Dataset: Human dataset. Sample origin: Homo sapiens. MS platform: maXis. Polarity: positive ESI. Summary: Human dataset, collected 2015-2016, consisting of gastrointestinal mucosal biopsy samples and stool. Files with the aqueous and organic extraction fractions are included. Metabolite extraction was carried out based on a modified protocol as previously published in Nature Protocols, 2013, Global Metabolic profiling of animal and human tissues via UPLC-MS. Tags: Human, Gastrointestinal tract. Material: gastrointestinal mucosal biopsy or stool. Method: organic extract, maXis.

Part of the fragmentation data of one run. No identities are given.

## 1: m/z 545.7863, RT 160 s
102.0450 26
110.0602 24
120.0695 29
129.0897 100
130.0366 27
155.0664 31
156.0636 46
166.0712 28
169.0800 39
171.0982 37
183.1323 47
185.1467 35
187.0916 48
199.0898 31
199.1657 47
200.1213 26
211.1256 43
213.0681 32
215.1186 30
227.1531 32
228.1137 23
229.1333 34
233.1451 49
242.1280 49
242.1648 29
258.1251 30
261.1363 31
284.1015 46
298.1113 45
313.1580 32
342.1007 46
376.1734 25
413.1400 33
444.2034 53
543.3483 25
544.1724 30

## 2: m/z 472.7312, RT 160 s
101.0622 41
110.0620 50
120.0706 68
129.0931 39
136.0650 29
143.1064 54
155.0679 32
158.0816 31
159.0815 22
169.1201 72
171.0970 48
172.1000 27
175.1033 72
181.0789 20
185.1498 21
188.1308 25
197.1105 37
201.1052 22
211.0936 22
215.0943 31
217.1156 24
224.1219 25
230.1101 28
231.0915 23
232.1223 35
242.1301 57
248.1182 42
271.1528 19
276.1112 21
299.1469 21
314.1606 30
331.1767 23
370.1772 20
411.1985 28
428.2278 100
429.2255 44

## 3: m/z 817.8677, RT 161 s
129.0924 11
130.0389 17
169.0824 9
181.0807 11
183.1332 27
186.1071 11
195.0605 8
199.0893 9
211.1267 39
213.0687 20
240.1129 10
241.0619 17
259.0717 23
279.1115 9
282.1573 35
283.1588 11
298.1114 8
316.0865 9
332.1179 9
342.1014 100
342.1450 11
343.1038 19
360.1119 35
413.1315 65
414.1378 15
431.1410 34
444.2094 54
445.2118 13
462.2293 8
466.1900 10
480.2405 10
602.7972 9
603.3042 12
603.7994 9
612.2832 55
614.2941 9

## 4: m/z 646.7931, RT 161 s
101.0635 31
102.0474 36
120.0724 50
129.0927 38
136.0637 100
145.0846 62
155.9975 67
169.0827 24
173.0793 24
173.1129 40
183.1306 23
185.1492 36
186.1092 31
193.0813 29
199.1633 29
200.0869 26
200.1224 41
201.1060 63
207.1045 26
215.1195 50
217.1143 25
227.1533 23
228.1150 34
229.0976 24
229.1348 35
235.1232 42
243.1141 55
255.1264 25
283.1060 34
284.9956 55
286.9965 32
301.1260 77
302.1281 30
341.1341 40
364.1536 23
400.1837 28

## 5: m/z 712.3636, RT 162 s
120.0700 3
127.0767 3
136.0642 5
155.0684 20
187.0559 2
187.1287 6
197.1126 2
199.1628 5
203.1215 7
205.0801 2
215.1203 6
227.1565 4
243.1141 4
256.1079 9
280.1052 2
284.1009 71
285.1032 11
300.1306 6
368.1283 2
369.1824 13
370.1854 3
389.1722 2
397.1752 38
398.1782 8
415.1839 3
468.2065 6
482.2571 2
486.2159 100
487.2171 24
488.2201 5
500.1714 2
510.2466 6
511.2544 2
599.2903 2
623.3210 3
712.3654 4

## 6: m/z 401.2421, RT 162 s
108.0351 29
110.0596 13
114.0813 17
120.0707 27
129.0917 37
132.0895 25
143.1053 21
147.1003 26
155.0673 44
155.9977 91
157.0010 18
157.0867 13
157.9925 23
185.0844 16
185.1499 100
189.1081 32
211.1243 16
213.1402 18
217.0804 16
218.1298 18
229.1340 14
239.1295 82
251.1283 16
256.1082 18
256.1556 49
267.1005 16
284.1006 42
286.9954 30
298.1634 27
300.1335 13
331.2125 13
341.2395 15
355.2469 13
368.2462 19
369.2318 21
397.1830 13

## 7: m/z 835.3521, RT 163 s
129.0918 33
136.0639 38
156.0001 64
171.0982 29
173.0788 35
173.1141 30
185.0754 37
200.1212 25
201.1057 100
213.0688 32
225.0988 28
243.1120 27
254.1272 28
257.1218 27
258.1224 34
282.1541 31
284.1387 42
284.9954 34
286.9894 45
302.1460 90
318.0896 49
346.1120 52
350.1461 23
355.1685 65
373.1767 58
383.1646 27
417.1497 31
419.1272 79
463.1858 40
601.2212 62
603.2578 33
619.2294 68
682.2818 26
700.2662 38
833.3900 29
835.3521 27

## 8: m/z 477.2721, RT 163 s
127.0771 7
129.0928 10
130.0769 10
147.1024 15
155.0707 58
156.0736 5
159.0643 3
183.1359 4
185.1153 3
187.0581 9
197.1138 3
199.1665 100
200.1248 3
200.1696 13
211.1279 3
215.1226 5
218.1340 21
227.1595 43
228.1616 5
243.1166 5
256.1105 17
268.1467 5
284.1043 93
285.1069 11
300.1349 12
310.1189 4
331.2096 10
355.1358 5
369.1869 15
370.1895 3
371.1680 3
397.1795 33
398.1829 6
440.2208 8
460.2423 3
468.2104 8

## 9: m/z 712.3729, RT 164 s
102.0473 3
120.0726 5
127.0778 4
129.0939 4
136.0660 4
155.0697 25
187.0571 5
187.1308 8
197.1127 4
199.1660 7
203.1248 6
205.0808 4
215.1236 10
221.0744 4
225.1083 3
227.1602 4
243.1174 5
256.1102 11
280.1089 4
284.1036 87
285.1072 15
300.1345 9
368.1349 3
369.1849 23
370.1902 3
397.1797 39
398.1806 9
435.1883 4
468.2090 7
486.2210 100
487.2236 30
488.2259 5
500.1740 4
510.2556 8
623.3326 4
712.3710 8

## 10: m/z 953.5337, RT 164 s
155.0699 4
155.9988 6
173.1143 3
199.1652 4
201.1103 3
227.1606 11
229.1398 3
256.1096 3
284.1054 14
285.0013 4
285.1088 3
331.2078 7
332.2183 3
369.1870 5
397.1794 16
398.1833 5
440.2206 4
450.2056 3
468.2118 9
469.2155 3
486.2203 5
510.2561 4
517.2639 3
581.2795 3
595.3357 3
614.3066 38
615.3090 15
623.3314 6
624.3389 3
694.3634 5
727.3815 8
728.3822 3
736.4123 4
807.4487 4
947.3608 3
953.5340 100

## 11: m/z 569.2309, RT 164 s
108.0368 8
156.0006 100
157.0029 5
157.9962 3
285.0012 69
286.0031 7
286.9977 18

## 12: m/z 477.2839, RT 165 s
102.0490 5
127.0804 13
128.0865 5
129.0966 11
130.0810 7
147.1064 18
148.1075 5
155.0745 47
159.0709 4
183.1400 6
185.1196 5
187.0644 10
199.1708 100
200.1295 5
200.1741 14
211.1341 8
215.1308 6
218.1397 24
227.1649 40
228.1666 5
243.1229 11
254.1360 5
256.1171 15
272.1484 5
284.1111 86
285.1129 13
300.1396 8
307.6666 14
331.2185 12
355.1465 6
369.1978 13
371.1731 5
397.1902 36
398.1968 5
440.2303 9
468.2248 14

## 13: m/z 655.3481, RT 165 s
129.0952 18
130.0444 48
147.0695 100
167.0737 18
169.1241 12
173.1204 30
183.1024 17
184.1028 14
185.1574 14
187.1356 16
200.0947 11
200.1307 32
201.1145 35
212.0941 73
214.1089 19
215.1275 17
260.1479 51
261.1506 11
280.1539 21
286.1604 17
296.1835 37
297.1796 25
311.1570 12
313.1723 12
325.1392 13
325.1739 44
326.1725 11
327.1862 12
341.1405 12
342.1627 13
385.2260 14
413.1962 15
454.2119 17
471.2354 73
472.2344 13
627.3193 14

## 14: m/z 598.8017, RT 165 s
101.0652 30
118.0806 20
120.0758 37
129.0969 32
136.0686 20
167.0737 20
181.0764 21
183.1039 19
185.1558 100
187.1356 19
189.1127 33
201.1141 29
211.0988 21
212.0934 91
213.0818 18
213.1511 89
215.0944 18
215.1298 43
226.1057 18
229.1082 26
230.0687 22
243.1233 43
244.1547 21
299.1562 26
313.1477 73
325.1733 58
326.1196 20
327.1164 34
341.1377 34
342.1869 44
343.1889 18
344.1286 34
440.1958 32
453.2236 22
457.2101 21
556.2748 21

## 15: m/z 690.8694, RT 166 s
129.0986 11
167.0738 13
183.1044 15
184.1004 13
187.1365 12
197.1215 12
200.0956 70
200.1294 13
201.0800 52
201.1149 25
211.1355 10
212.0947 100
214.1096 16
218.1052 40
228.1262 13
229.1451 63
230.1474 11
242.1405 17
280.1554 14
296.1858 30
297.1800 20
313.1746 10
314.1887 10
325.1385 12
325.1736 38
326.1719 12
331.1859 11
342.1613 15
385.2308 18
436.1992 16
438.2200 15
453.2261 21
513.2811 11
525.2441 12
542.2724 20
609.3140 14

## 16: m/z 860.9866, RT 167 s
130.0447 9
147.0718 36
169.1276 7
184.0998 7
186.1162 13
195.0699 6
199.1709 7
200.1319 7
201.1124 10
212.0957 64
213.0941 8
227.1654 9
229.1468 8
243.1238 7
260.1503 34
261.1534 8
297.1808 15
299.1978 15
325.1749 52
374.1840 8
412.2759 8
438.2524 10
454.2166 10
455.2133 7
471.2386 100
472.2393 23
473.2398 6
520.3103 6
584.3192 10
585.3271 7
612.3762 11
613.3891 8
725.4597 9
787.9514 7
797.4932 6
860.9926 7

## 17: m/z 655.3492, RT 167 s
104.0478 36
120.0751 37
129.0968 100
130.0605 30
143.1113 40
147.0704 48
166.0780 30
167.0770 43
171.0694 32
183.1456 29
185.0842 40
187.1390 45
188.0956 29
197.1211 41
201.1165 29
203.1295 36
211.1377 48
215.1328 30
217.0757 37
229.1441 36
237.1083 30
243.1287 34
251.0933 36
254.1336 35
268.1612 38
279.1205 32
280.1286 31
285.1463 38
311.1350 35
326.1545 46
337.1500 42
339.1285 36
341.1455 51
385.1701 30
437.2365 39
471.2330 76

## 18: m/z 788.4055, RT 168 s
101.0671 12
169.1285 21
171.1070 10
197.1223 24
214.1468 8
231.1053 19
242.1423 63
243.1446 9
245.1204 11
248.1313 10
259.1681 27
272.1521 100
273.1541 12
276.1252 20
299.1619 18
330.1349 8
342.2032 11
344.1866 16
361.2126 14
370.1967 59
371.1983 11
387.1530 15
389.2052 11
404.1788 10
406.2306 8
419.2155 48
420.2172 11
472.2397 24
473.2443 8
489.2656 36
490.2693 8
500.2354 9
517.2600 68
518.2628 23
713.3740 8
788.4044 22

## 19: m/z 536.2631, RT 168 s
104.0493 22
120.0768 65
121.0800 11
129.0993 17
130.0609 16
130.0815 9
132.0772 7
136.0695 7
147.1104 9
153.0981 6
158.0907 14
159.0905 7
171.1066 10
173.1206 8
181.0902 26
199.1012 14
206.0928 36
207.1014 8
212.1362 6
230.1432 11
233.1555 20
248.1535 29
251.1128 100
252.1169 17
264.1245 6
279.1077 20
280.1096 9
282.1372 19
283.1357 6
300.1425 9
330.1678 8
349.1945 12
359.1791 14
446.2448 45
447.2500 18
467.2477 7

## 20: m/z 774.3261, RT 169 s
120.0757 15
129.0963 14
130.0445 11
158.0392 69
185.1251 10
201.1147 13
203.0577 19
203.1313 15
213.0790 29
215.1275 10
226.1127 12
229.1102 10
230.1064 81
231.0530 50
231.1107 18
243.1271 13
245.0760 11
273.0617 47
274.0650 14
300.1474 10
302.1276 14
324.0733 10
342.0818 15
343.1798 11
359.1044 11
360.0943 16
370.0782 24
388.0851 100
389.0873 32
396.1972 10
455.1617 17
473.1693 30
501.1670 98
502.1672 18
572.2012 46
573.2026 18

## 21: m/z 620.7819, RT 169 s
120.0772 5
125.9874 5
248.9717 4
267.9323 4
269.9284 4
287.9396 4
289.9339 9
290.9185 6
291.9306 4
292.9142 4
309.9420 4
311.9349 5
329.9460 4
331.9433 16
333.9392 5
349.9502 5
351.9486 8
352.9333 3
353.9451 6
354.9306 3
373.9527 5
391.9627 4
393.9581 22
395.9525 4
413.9624 14
415.9589 14
455.9729 20
457.9702 8
475.9784 29
477.9741 41
478.9687 5
539.9891 100
540.9917 13
557.9984 33
559.0025 4
602.0014 3

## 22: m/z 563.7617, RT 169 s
102.0497 19
110.0662 42
113.0681 17
116.0646 21
120.0765 60
129.0989 43
136.0706 38
143.1097 17
159.0835 20
162.0862 22
167.0773 17
173.1219 22
175.1119 39
183.1025 21
183.1431 26
185.0896 15
187.0670 24
192.0959 17
207.1058 100
212.0974 17
213.0820 35
213.1591 18
215.1376 19
219.1378 18
229.1506 19
235.1036 42
237.1130 18
249.1481 18
308.1821 16
329.1407 20
334.1598 16
356.1874 17
376.1796 20
415.2038 16
434.1833 20
451.2224 17

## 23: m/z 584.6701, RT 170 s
101.0685 19
102.0521 17
120.0766 18
129.0617 30
129.0991 40
130.0838 23
136.0704 11
140.0659 9
143.1129 9
147.1087 30
155.0784 21
170.1113 14
187.0694 12
197.1234 60
198.1236 12
200.1345 12
201.1184 16
212.0965 18
215.1330 100
216.1367 19
218.1441 34
225.1187 22
230.1040 13
239.1405 15
243.1269 13
256.1210 11
284.1172 69
285.1211 9
302.1400 11
307.6686 12
331.2239 13
353.1693 14
369.2068 17
397.1987 14
454.2136 9
517.2838 11

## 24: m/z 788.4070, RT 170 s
101.0667 34
120.0760 26
146.0895 21
169.1276 52
183.1450 23
185.0888 23
197.1239 37
217.1248 40
231.1032 25
242.1428 59
243.1404 34
248.1301 32
256.1228 33
272.1539 100
273.1538 40
276.1288 33
280.1565 25
298.1718 21
342.2070 35
344.1860 49
358.1740 21
370.1997 89
387.1543 30
406.2304 22
415.2133 26
419.2171 38
420.2148 25
472.2521 62
489.2671 59
500.2322 20
502.2479 21
517.2618 92
518.2664 49
598.3149 25
623.3116 22
788.4042 58

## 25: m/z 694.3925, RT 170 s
120.0764 16
129.0984 28
155.0764 74
172.1030 50
185.1589 49
199.1022 25
212.0974 41
213.1529 100
214.1568 16
226.1486 28
227.0965 20
228.1265 16
229.1195 20
229.1461 18
230.1084 21
254.1424 53
259.1357 17
283.1690 52
311.1649 22
325.1789 29
329.1463 31
331.1649 19
354.2026 20
359.1594 41
361.1372 16
385.2120 17
387.1871 20
388.1880 17
430.2311 56
431.2349 20
440.2177 18
458.2255 49
490.2496 31
491.2523 17
529.2617 20
530.2651 17

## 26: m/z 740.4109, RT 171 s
118.0835 22
155.0805 14
167.0781 14
172.1027 15
173.1239 18
183.1082 19
184.1030 17
189.1175 26
200.0975 27
200.1343 16
201.1173 26
212.0970 100
213.0995 13
215.1327 15
242.1430 27
280.1563 18
296.1888 59
297.1875 26
299.1628 53
313.1796 19
314.1986 17
317.1722 24
325.1779 63
327.1935 13
342.2023 23
385.2332 21
436.2066 19
453.2328 44
481.2610 13
513.2884 22
524.2664 25
526.2820 14
627.3262 14
641.3424 27
642.3451 13
726.3917 19

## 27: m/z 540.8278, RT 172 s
110.0716 32
129.0991 35
133.0811 26
155.0763 84
156.0752 25
175.0818 23
181.0911 24
183.1451 34
185.0930 25
185.1627 23
187.1364 28
197.1189 37
203.1354 81
212.0990 28
212.1418 23
215.1308 32
218.1368 23
223.0879 23
226.1106 30
229.1483 26
239.1436 84
240.1478 31
254.1238 26
256.1703 47
261.1490 35
263.1324 23
267.1451 23
284.1147 100
336.1980 24
349.1397 23
352.2234 46
397.1982 36
468.2266 23
481.3464 28
482.3365 60
483.3314 28

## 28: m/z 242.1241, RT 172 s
111.0445 2
115.0505 19
116.0587 29
117.0586 4
118.0610 3
132.0785 5
133.0577 3
133.0867 7
134.0863 3
142.0186 2
143.0574 3
151.0263 24
153.0277 4
168.0522 100
169.0549 11
170.0498 36
171.0560 3

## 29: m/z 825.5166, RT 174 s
155.0828 8
183.1510 4
187.0720 2
199.1824 14
203.1395 3
211.1464 2
212.1045 3
215.1395 2
227.1780 13
243.1359 4
256.1335 5
268.1679 3
284.1275 41
285.1319 6
295.2432 2
300.1594 5
314.1748 2
324.2342 3
340.2645 4
369.2167 9
370.2211 2
397.2124 30
398.2144 8
468.2516 3
471.2639 2
486.2618 100
487.2646 24
488.2653 6
510.2946 7
595.3885 3
599.3470 13
600.3472 4
623.3831 7
624.3869 3
736.4660 6
825.5179 17

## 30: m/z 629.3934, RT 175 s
110.0730 9
116.0689 7
120.0816 13
129.1036 19
130.0511 8
133.0877 9
136.0776 17
143.1217 7
157.0993 15
167.0968 10
169.1346 12
171.1111 14
173.1309 47
181.0870 10
185.0976 7
187.0704 9
195.0779 6
201.1248 76
202.1295 9
215.1430 8
225.0954 7
229.1572 100
230.1598 14
247.1359 9
252.1372 6
255.1538 7
284.1644 8
296.2041 7
314.2098 17
316.1907 25
325.1729 7
357.2214 8
401.2409 17
567.2809 7
626.8640 11
627.3466 8
